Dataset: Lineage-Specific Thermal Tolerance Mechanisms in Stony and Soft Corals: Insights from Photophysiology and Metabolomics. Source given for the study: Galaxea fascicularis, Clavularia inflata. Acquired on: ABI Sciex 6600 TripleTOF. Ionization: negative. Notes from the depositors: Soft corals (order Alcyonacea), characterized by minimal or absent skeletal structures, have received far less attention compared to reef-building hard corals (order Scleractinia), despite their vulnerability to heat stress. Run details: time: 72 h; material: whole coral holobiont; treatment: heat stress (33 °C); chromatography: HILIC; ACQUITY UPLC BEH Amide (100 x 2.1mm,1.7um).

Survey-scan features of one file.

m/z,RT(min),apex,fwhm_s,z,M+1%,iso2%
148.052,2.12,7.0e5,21,-,-,-
212.057,2.12,6.9e5,18,-,-,-
223.098,2.12,5.5e5,11,-,-,-
283.264,2.14,6.6e6,63,1,23,-
523.256,2.14,2.1e6,8,-,-,-
270.216,2.14,1.4e6,22,-,-,-
478.294,2.14,1.0e6,7,-,-,-
147.031,2.14,8.4e5,35,-,-,-
165.056,2.14,8.4e5,20,-,-,-
76.970,2.14,8.2e5,15,-,-,-
83.001,2.14,6.1e5,15,-,-,-
559.474,2.14,6.1e5,7,-,-,-
243.197,2.15,1.3e6,15,-,-,-
95.014,2.15,9.3e5,37,-,-,-
267.197,2.15,8.8e5,16,-,-,-
884.537,2.15,7.5e5,13,-,-,-
839.495,2.15,6.7e5,13,-,-,-
197.058,2.15,6.4e5,14,-,-,-
930.611,2.15,6.1e5,7,-,-,-
215.015,2.15,6.0e5,7,-,-,-
665.394,2.15,5.4e5,7,-,-,-
405.040,2.16,5.1e6,19,1,20,-
525.271,2.16,1.7e6,17,1,33,-
260.024,2.16,9.3e5,15,-,-,-
181.052,2.16,8.9e5,40,-,-,-
121.052,2.16,7.0e5,21,-,-,-
568.280,2.16,6.3e5,11,-,-,-
1019.534,2.16,6.0e5,4,-,-,-
795.506,2.16,5.6e5,11,-,-,-
409.043,2.17,1.5e6,19,-,-,-
123.082,2.17,1.3e6,13,-,-,-
931.540,2.17,7.4e5,17,-,-,-
814.606,2.18,2.7e6,5,1,53,-
796.590,2.18,1.2e6,5,1,54,-
304.812,2.18,8.4e5,21,-,-,-
813.584,2.18,6.6e5,11,-,-,-
620.430,2.19,1.1e6,9,-,-,-
208.063,2.19,6.1e5,20,-,-,-
272.231,2.19,5.4e5,8,-,-,-
208.048,2.20,2.2e6,9,-,-,-
303.072,2.20,1.1e6,5,-,-,-
172.007,2.20,9.9e5,5,-,-,-
123.020,2.20,8.4e5,38,-,-,-
136.023,2.20,6.4e5,12,-,-,-
709.199,2.20,5.1e5,6,-,-,-
969.525,2.21,2.5e6,5,1,58,31
99.009,2.21,2.0e6,52,-,-,-
136.943,2.21,2.0e6,44,-,-,-
263.023,2.21,9.1e5,17,-,-,-
377.233,2.21,8.6e5,26,-,-,-
211.098,2.21,7.3e5,23,-,-,-
522.273,2.21,6.6e5,15,-,-,-
279.124,2.21,6.2e5,11,-,-,-
140.010,2.21,5.9e5,7,-,-,-
309.135,2.22,9.2e6,17,-,-,-
233.013,2.22,3.3e6,18,1,25,-
240.018,2.22,8.6e5,13,-,-,-
967.509,2.22,8.4e5,8,-,-,-
94.013,2.22,7.7e5,38,-,-,-
183.042,2.22,7.6e5,34,-,-,-
366.201,2.22,5.7e5,7,-,-,-
304.237,2.22,5.7e5,5,-,-,-
408.040,2.23,6.8e6,21,-,-,-
159.103,2.23,5.2e6,17,1,10,-
133.052,2.23,1.4e6,34,-,-,-
537.489,2.23,1.1e6,9,-,-,-
148.063,2.23,6.2e5,10,-,-,-
81.046,2.23,5.0e5,7,-,-,-
79.030,2.25,9.1e6,19,-,-,-
164.002,2.25,4.1e6,19,-,-,-
758.542,2.25,1.2e6,4,-,-,-
192.031,2.25,9.1e5,38,-,-,-
692.201,2.25,7.4e5,8,-,-,-
815.531,2.25,7.1e5,3,-,-,-
147.068,2.25,7.0e5,9,-,-,-
164.047,2.25,6.1e5,20,-,-,-
152.047,2.25,5.7e5,15,-,-,-
210.027,2.25,5.5e5,6,-,-,-
726.214,2.26,3.0e6,10,1,43,20
841.602,2.26,2.1e6,6,-,-,-
540.285,2.26,1.1e6,12,-,-,-
133.015,2.26,9.1e5,34,-,-,-
856.601,2.26,8.0e5,11,-,-,-
812.627,2.26,7.8e5,3,-,-,-
639.379,2.26,6.1e5,7,-,-,-
153.031,2.26,5.3e5,7,-,-,-
140.047,2.26,5.2e5,5,-,-,-
190.018,2.27,6.7e6,8,1,9,-
347.186,2.27,3.8e6,32,1,25,-
798.612,2.27,3.4e6,4,1,44,-
242.176,2.27,1.5e6,14,-,-,-
172.958,2.27,1.4e6,19,-,-,-
171.030,2.27,1.0e6,28,-,-,-
708.195,2.27,7.8e5,9,-,-,-
128.035,2.27,7.7e5,32,-,-,-
124.002,2.27,6.5e5,12,-,-,-
146.036,2.27,6.4e5,15,-,-,-
186.079,2.27,6.3e5,15,-,-,-
836.589,2.27,5.7e5,8,-,-,-
130.999,2.27,5.3e5,9,-,-,-
297.066,2.28,2.8e6,7,-,-,-
493.191,2.28,1.6e6,12,-,-,-
155.071,2.28,8.2e5,20,-,-,-
339.181,2.28,7.1e5,13,-,-,-
521.458,2.28,7.0e5,7,-,-,-
507.442,2.28,6.7e5,5,-,-,-
561.179,2.28,6.5e5,7,-,-,-
268.050,2.28,6.2e5,10,-,-,-
405.192,2.28,5.4e5,13,-,-,-
936.576,2.29,3.5e6,3,1,60,-
919.561,2.29,3.3e6,3,1,57,-
1043.541,2.29,3.0e6,5,1,70,28
862.539,2.29,2.5e6,3,1,59,-
509.458,2.29,2.0e6,7,1,44,-
495.442,2.29,1.4e6,8,-,-,-
523.474,2.29,1.4e6,9,-,-,-
179.071,2.29,8.3e5,21,-,-,-
493.427,2.29,6.0e5,4,-,-,-
253.218,2.29,6.0e5,9,-,-,-
922.564,2.30,6.1e5,3,-,-,-
166.995,2.30,5.8e5,3,-,-,-
913.595,2.31,8.4e6,3,1,69,20
183.103,2.31,7.8e6,13,1,12,-
856.570,2.31,5.3e6,2,-,-,-
811.516,2.31,3.1e6,3,1,63,-
310.138,2.31,1.7e6,15,-,-,-
933.586,2.31,1.6e6,3,-,-,-
96.020,2.31,1.1e6,47,-,-,-
497.325,2.31,9.6e5,11,-,-,-
124.040,2.31,6.1e5,28,-,-,-
195.067,2.31,5.6e5,6,-,-,-
353.233,2.32,5.7e6,20,-,-,-
115.051,2.32,2.3e6,55,-,-,-
407.208,2.32,1.1e6,22,-,-,-
174.043,2.32,8.6e5,28,-,-,-
226.073,2.32,7.1e5,24,-,-,-
527.286,2.32,6.3e5,5,-,-,-
188.047,2.32,6.1e5,7,-,-,-
1017.525,2.33,2.1e6,6,1,69,-
165.092,2.33,1.2e6,13,-,-,-
794.608,2.34,6.7e6,5,1,52,-
735.534,2.34,5.2e6,5,-,-,-
852.614,2.34,4.4e6,5,-,-,-
857.604,2.34,4.0e6,6,-,-,-
779.582,2.34,3.9e6,5,-,-,-
709.517,2.34,2.9e6,5,1,53,-
830.583,2.34,2.7e6,7,1,40,46
898.629,2.34,2.1e6,5,1,78,-
322.094,2.34,1.3e6,5,-,-,-
868.649,2.34,1.2e6,3,-,-,-
784.513,2.34,9.9e5,11,-,-,-
851.592,2.34,8.1e5,7,-,-,-
433.309,2.34,7.7e5,4,-,-,-
821.620,2.34,7.1e5,3,-,-,-
173.036,2.34,5.9e5,12,-,-,-
778.576,2.36,3.8e6,5,-,-,-
835.600,2.36,3.0e6,4,-,-,-
864.623,2.36,2.4e6,5,1,49,42
94.960,2.36,1.9e6,4,-,-,-
880.618,2.36,1.8e6,5,1,70,-
86.025,2.36,1.6e6,41,-,-,-
86.733,2.36,1.4e6,4,-,-,-
354.237,2.36,1.3e6,17,-,-,-
93.069,2.36,1.2e6,4,-,-,-
142.041,2.36,1.2e6,65,-,-,-
792.593,2.36,1.2e6,5,1,55,-
95.071,2.36,9.4e5,5,-,-,-
774.544,2.36,8.8e5,3,-,-,-
478.295,2.36,8.3e5,5,-,-,-
776.560,2.36,8.2e5,7,1,71,-
86.845,2.36,7.1e5,3,-,-,-
93.046,2.36,6.6e5,32,-,-,-
172.026,2.36,5.1e5,9,-,-,-
997.556,2.37,9.5e6,5,1,71,28
748.529,2.37,6.7e6,5,1,42,-
303.233,2.37,4.2e6,8,1,22,-
764.561,2.37,3.0e6,6,1,62,-
836.599,2.37,2.6e6,5,-,-,-
83.395,2.37,1.9e6,5,-,-,-
721.518,2.37,1.3e6,5,-,-,-
864.574,2.37,1.3e6,3,-,-,-
790.539,2.37,1.2e6,6,-,-,-
115.030,2.37,1.0e6,43,-,-,-
96.057,2.37,1.0e6,52,-,-,-
850.609,2.37,9.9e5,5,-,-,-
83.506,2.37,9.3e5,3,-,-,-
936.631,2.37,9.0e5,4,-,-,-
799.531,2.37,8.7e5,8,-,-,-
746.515,2.37,8.6e5,3,-,-,-
140.035,2.37,7.5e5,31,-,-,-
139.015,2.37,6.9e5,10,-,-,-
207.103,2.37,6.6e5,5,-,-,-
136.023,2.37,6.2e5,14,-,-,-
173.058,2.37,6.2e5,13,-,-,-
350.205,2.37,6.1e5,13,-,-,-
117.046,2.37,6.1e5,17,-,-,-
137.011,2.37,5.2e5,3,-,-,-
197.083,2.37,5.2e5,5,-,-,-
708.509,2.38,2.0e6,5,-,-,-
707.502,2.38,1.9e6,5,-,-,-
829.570,2.38,1.6e6,4,-,-,-
807.566,2.38,1.5e6,5,-,-,-
543.281,2.38,1.2e6,13,-,-,-
238.012,2.38,1.1e6,11,-,-,-
681.487,2.38,1.0e6,4,-,-,-
98.036,2.38,8.4e5,37,-,-,-
91.845,2.38,7.7e5,3,-,-,-
792.553,2.38,7.6e5,6,-,-,-
739.515,2.39,5.9e6,4,1,70,22
722.515,2.39,3.7e6,5,1,58,-
845.596,2.39,2.7e6,3,-,-,-
327.233,2.39,2.7e6,4,-,-,-
798.591,2.39,2.6e6,4,-,-,-
541.266,2.39,2.5e6,10,1,32,-
868.603,2.39,2.2e6,5,-,-,-
834.565,2.39,1.4e6,6,-,-,-
437.339,2.39,1.0e6,9,-,-,-
734.517,2.39,7.1e5,4,-,-,-
114.936,2.39,6.4e5,16,-,-,-
175.051,2.39,5.8e5,11,-,-,-
81.046,2.39,5.4e5,6,-,-,-
248.080,2.40,2.9e6,5,2,32,-
463.284,2.40,2.5e6,20,1,31,-
884.604,2.40,2.0e6,5,1,61,-
861.584,2.40,1.4e6,4,-,-,-
902.612,2.40,1.3e6,14,1,57,-
921.561,2.40,1.2e6,5,-,-,-
172.063,2.40,1.2e6,90,-,-,-
788.521,2.40,1.0e6,7,-,-,-
183.067,2.40,7.9e5,35,-,-,-
674.478,2.40,7.1e5,9,-,-,-
209.058,2.40,6.9e5,27,-,-,-
135.020,2.41,8.1e6,61,-,-,-
969.522,2.41,4.6e6,4,1,64,-
844.604,2.41,4.2e6,5,-,-,-
780.522,2.41,3.4e6,5,1,47,-
808.588,2.41,2.8e6,4,-,-,-
177.041,2.41,1.9e6,9,-,-,-
825.580,2.41,1.5e6,4,-,-,-
469.294,2.41,1.1e6,17,-,-,-
829.610,2.41,1.1e6,6,-,-,-
846.619,2.41,9.2e5,5,-,-,-
184.063,2.41,8.9e5,38,-,-,-
873.620,2.41,7.0e5,11,-,-,-
275.006,2.41,6.4e5,6,-,-,-
79.030,2.42,9.2e6,14,-,-,-
764.524,2.42,5.1e6,5,1,53,-
724.529,2.42,3.0e6,4,1,38,-
129.019,2.42,2.1e6,11,-,-,-
738.544,2.42,2.0e6,7,-,-,-
770.571,2.42,2.0e6,5,1,58,-
794.570,2.42,1.7e6,6,1,53,-
358.177,2.42,1.5e6,5,-,-,-
726.547,2.42,8.8e5,5,-,-,-
73.041,2.42,8.7e5,34,-,-,-
180.030,2.42,7.8e5,29,-,-,-
121.041,2.42,6.5e5,30,-,-,-
667.410,2.43,9.7e6,9,1,39,11
816.576,2.43,5.6e6,5,1,48,-
801.577,2.43,3.3e6,5,1,48,-
85.029,2.43,3.2e6,27,-,-,-
762.508,2.43,1.1e6,5,-,-,-
728.561,2.43,8.5e5,3,-,-,-
758.570,2.43,7.5e5,3,-,-,-
804.577,2.43,6.0e5,3,-,-,-
342.265,2.43,5.8e5,6,-,-,-
698.485,2.43,5.7e5,5,-,-,-
742.540,2.44,4.9e6,5,1,47,-
744.555,2.44,4.5e6,5,1,38,-
818.593,2.44,4.3e6,5,1,49,-
799.562,2.44,3.3e6,4,1,55,-
86.001,2.44,1.2e6,44,-,-,-
111.009,2.44,1.0e6,79,-,-,-
409.308,2.44,9.5e5,5,-,-,-
814.565,2.44,7.3e5,3,-,-,-
263.023,2.44,6.1e5,5,-,-,-
797.550,2.44,6.1e5,3,-,-,-
393.192,2.44,5.3e5,4,-,-,-
319.155,2.44,5.2e5,9,-,-,-
197.032,2.45,1.1e6,16,-,-,-
246.008,2.45,8.1e5,26,-,-,-
72.009,2.45,7.5e5,41,-,-,-
160.052,2.45,7.2e5,5,-,-,-
492.207,2.45,6.1e5,6,-,-,-
80.034,2.45,5.3e5,8,-,-,-
870.624,2.47,6.5e6,4,1,58,18
853.609,2.47,4.3e6,4,-,-,-
796.587,2.47,4.0e6,5,1,51,-
535.305,2.47,3.6e6,17,-,-,-
352.221,2.47,1.7e6,24,-,-,-
725.510,2.47,1.6e6,3,1,47,-
696.043,2.47,8.3e5,7,-,-,-
665.394,2.47,8.1e5,3,-,-,-
639.380,2.47,8.1e5,7,-,-,-
713.025,2.47,7.9e5,6,-,-,-
159.043,2.47,7.5e5,32,-,-,-
241.072,2.47,7.2e5,5,-,-,-
73.029,2.47,6.2e5,7,-,-,-
103.004,2.47,6.0e5,17,-,-,-
87.020,2.48,8.3e6,83,-,-,-
159.030,2.48,3.1e6,13,-,-,-
900.597,2.48,1.5e6,4,1,51,-
193.087,2.48,1.3e6,11,-,-,-
276.205,2.48,1.3e6,14,-,-,-
289.181,2.48,8.2e5,28,-,-,-
787.513,2.48,7.4e5,14,-,-,-
94.030,2.48,6.8e5,36,-,-,-
212.057,2.48,6.7e5,15,-,-,-
123.056,2.48,6.6e5,19,-,-,-
381.192,2.48,6.6e5,8,-,-,-
152.047,2.48,6.2e5,8,-,-,-
97.030,2.49,5.4e6,13,-,-,-
796.513,2.49,3.9e6,4,1,39,-
856.604,2.49,2.4e6,5,-,-,-
118.041,2.49,2.1e6,81,-,-,-
840.576,2.49,1.4e6,3,1,51,-
782.571,2.49,1.1e6,3,-,-,-
752.522,2.49,9.8e5,3,-,-,-
839.591,2.49,9.6e5,3,-,-,-
125.036,2.49,9.4e5,42,-,-,-
883.584,2.49,8.7e5,3,-,-,-
497.325,2.49,8.6e5,9,-,-,-
587.504,2.49,8.4e5,4,-,-,-
770.196,2.49,6.4e5,4,-,-,-
175.051,2.49,5.9e5,4,-,-,-
161.036,2.49,5.8e5,11,-,-,-
87.009,2.50,6.4e6,40,-,-,-
82.041,2.50,4.8e6,67,-,-,-
581.300,2.50,3.4e6,14,1,34,-
1085.551,2.50,1.6e6,9,1,62,-
250.095,2.50,1.3e6,4,-,-,-
195.103,2.50,1.3e6,16,-,-,-
200.057,2.50,1.2e6,13,-,-,-
74.025,2.50,1.1e6,48,-,-,-
120.032,2.50,6.3e5,19,-,-,-
175.025,2.50,5.9e5,9,-,-,-
113.024,2.51,6.1e6,24,-,-,-
812.583,2.51,3.4e6,6,1,61,-
869.604,2.51,3.2e6,5,-,-,-
559.474,2.51,1.9e6,5,1,35,-
453.265,2.51,9.2e5,7,-,-,-
138.031,2.51,6.9e5,35,-,-,-
712.025,2.51,6.6e5,5,-,-,-
146.000,2.51,6.1e5,6,-,-,-
209.058,2.51,5.6e5,5,-,-,-
301.217,2.52,6.6e6,16,1,23,-
725.211,2.52,6.2e6,7,1,68,29
886.619,2.52,4.3e6,4,1,54,16
183.016,2.52,2.0e6,8,-,-,-
481.292,2.52,1.3e6,20,-,-,-
741.506,2.52,1.2e6,3,-,-,-
148.040,2.52,1.2e6,22,-,-,-
547.473,2.52,1.1e6,6,-,-,-
872.602,2.52,1.1e6,4,1,73,-
798.567,2.52,1.0e6,4,-,-,-
155.021,2.52,1.0e6,11,-,-,-
144.057,2.52,7.6e5,39,-,-,-
194.982,2.52,6.3e5,7,-,-,-
528.257,2.52,6.1e5,5,-,-,-
76.970,2.52,5.6e5,11,-,-,-
571.473,2.52,5.3e5,5,-,-,-
579.284,2.52,5.2e5,3,-,-,-
959.565,2.53,4.5e6,16,-,-,-
415.146,2.53,2.7e6,15,-,-,-
199.988,2.53,2.3e6,13,-,-,-
157.052,2.53,2.2e6,93,-,-,-
1001.567,2.53,1.6e6,16,1,49,-
799.530,2.53,1.4e6,10,-,-,-
561.489,2.53,1.1e6,5,-,-,-
561.179,2.53,9.8e5,5,-,-,-
539.250,2.53,9.1e5,6,-,-,-
281.089,2.53,8.7e5,4,-,-,-
943.543,2.53,8.6e5,12,-,-,-
855.585,2.53,8.2e5,4,-,-,-
796.551,2.53,7.4e5,5,1,75,-
521.289,2.54,2.7e6,5,1,22,-
1018.589,2.54,1.9e6,16,-,-,-
810.564,2.54,1.9e6,7,1,51,-
166.995,2.54,1.5e6,8,-,-,-
865.510,2.54,1.5e6,5,1,64,-
884.602,2.54,1.4e6,3,-,-,-
228.161,2.54,1.3e6,7,-,-,-
863.496,2.54,1.1e6,5,-,-,-
867.588,2.54,1.1e6,3,-,-,-
449.232,2.54,1.1e6,12,-,-,-
768.519,2.54,8.9e5,3,-,-,-
692.201,2.54,8.6e5,5,-,-,-
519.442,2.54,8.4e5,4,-,-,-
557.458,2.54,7.8e5,7,-,-,-
650.190,2.54,7.2e5,6,-,-,-
858.589,2.54,7.2e5,4,-,-,-
148.052,2.54,6.5e5,10,-,-,-
145.016,2.54,6.5e5,4,-,-,-
158.036,2.54,6.4e5,12,-,-,-
146.036,2.54,6.1e5,12,-,-,-
977.564,2.54,5.1e5,5,-,-,-
203.983,2.54,5.1e5,4,-,-,-
667.206,2.55,6.7e6,9,1,59,28
342.265,2.55,3.9e6,3,-,-,-
637.288,2.55,2.2e6,6,1,35,-
